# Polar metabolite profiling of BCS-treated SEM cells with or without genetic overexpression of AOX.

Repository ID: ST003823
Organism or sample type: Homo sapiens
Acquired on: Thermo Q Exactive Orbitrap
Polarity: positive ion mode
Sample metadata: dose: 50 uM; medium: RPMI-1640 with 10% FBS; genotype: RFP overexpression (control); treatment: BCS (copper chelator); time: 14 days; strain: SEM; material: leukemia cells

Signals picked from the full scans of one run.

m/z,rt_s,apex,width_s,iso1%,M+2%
128.034,611,4.1e4,12,-,-
630.065,612,3.2e5,12,25,-
230.065,612,2.7e5,15,-,-
186.062,612,1.2e5,12,-,-
360.112,612,1.1e5,21,-,-
664.453,612,4.7e4,21,-,-
325.075,612,4.3e4,11,-,-
253.066,612,3.7e4,11,-,-
350.070,614,2.1e5,55,-,-
615.148,614,1.7e5,11,32,-
255.064,614,1.1e5,12,-,-
141.040,614,9.7e4,14,-,-
652.048,614,8.3e4,14,-,-
174.997,614,6.6e4,20,-,-
298.077,614,6.3e4,9,-,-
322.016,614,6.0e4,12,-,-
301.065,614,4.2e4,11,-,-
365.067,615,2.1e5,21,-,-
324.057,615,1.3e5,11,-,-
173.055,615,1.2e5,27,-,-
255.008,615,1.2e5,21,-,-
152.070,615,4.9e4,364,-,-
186.196,615,3.8e4,32,-,-
275.087,617,5.3e5,14,11,-
351.041,617,9.1e4,11,-,-
208.044,617,5.4e4,14,-,-
236.998,617,3.8e4,17,-,-
277.102,618,2.4e5,8,-,-
757.079,618,1.6e5,9,31,-
322.075,618,1.0e5,18,-,-
247.092,618,8.5e4,29,-,-
259.092,618,8.0e4,26,-,-
296.096,618,7.8e4,20,-,-
260.076,618,7.6e4,26,-,-
185.091,618,6.0e4,23,-,-
241.030,618,4.7e4,11,-,-
141.018,618,4.6e4,52,-,-
156.987,618,4.5e4,8,-,-
276.070,618,3.7e4,11,-,-
249.045,620,3.8e5,12,-,-
248.123,620,1.9e5,23,-,-
235.092,620,8.7e4,12,-,-
155.045,620,4.5e4,47,-,-
352.319,620,4.2e4,189,-,-
365.103,620,3.8e4,32,-,-
88.112,621,3.4e5,101,-,-
209.003,621,1.4e5,11,-,-
252.992,621,6.1e4,11,-,-
401.058,621,5.1e4,8,-,-
414.075,621,4.7e4,11,-,-
231.011,623,3.0e5,11,-,-
347.165,623,5.4e4,9,-,-
246.985,623,5.1e4,8,-,-
187.071,624,5.4e4,11,-,-
349.052,626,2.2e5,12,-,-
137.046,626,1.3e5,12,-,-
371.034,626,7.0e4,11,-,-
394.009,626,6.6e4,9,-,-
490.072,626,4.2e4,6,-,-
204.134,626,3.8e4,9,-,-
164.008,627,3.1e5,14,-,-
220.003,627,1.3e5,20,-,-
232.140,627,1.1e5,17,-,-
120.966,627,3.8e4,9,-,-
104.107,629,1.8e5,24,-,-
305.026,629,1.1e5,9,-,-
185.990,629,8.3e4,11,-,-
241.985,629,7.6e4,14,-,-
343.010,629,5.5e4,9,-,-
205.034,629,5.4e4,12,-,-
146.165,630,5.2e5,20,7,-
283.044,630,1.9e5,12,-,-
129.138,630,1.6e5,17,-,-
390.062,632,1.4e5,38,-,-
569.052,632,5.1e4,12,-,-
221.076,633,1.7e5,17,-,-
164.084,633,9.9e4,44,-,-
332.060,633,8.0e4,35,-,-
157.080,633,6.1e4,50,-,-
263.053,633,4.9e4,12,-,-
89.107,635,1.5e5,28,-,-
245.112,635,9.9e4,11,-,-
87.104,635,5.1e4,78,-,-
164.091,635,4.7e4,32,-,-
128.034,635,4.4e4,15,-,-
402.031,635,4.3e4,15,-,-
335.072,637,4.3e5,11,11,-
118.079,637,2.0e5,50,-,-
314.074,637,1.3e5,11,-,-
261.120,637,1.0e5,15,-,-
250.050,637,9.5e4,20,-,-
368.080,637,8.9e4,53,-,-
262.103,637,8.6e4,34,-,-
319.159,637,7.8e4,11,-,-
301.069,637,4.4e4,9,-,-
174.112,637,4.4e4,453,-,-
190.082,637,3.8e4,14,-,-
248.087,638,2.3e5,12,-,-
290.145,638,2.2e5,11,-,-
243.026,638,1.8e5,11,-,-
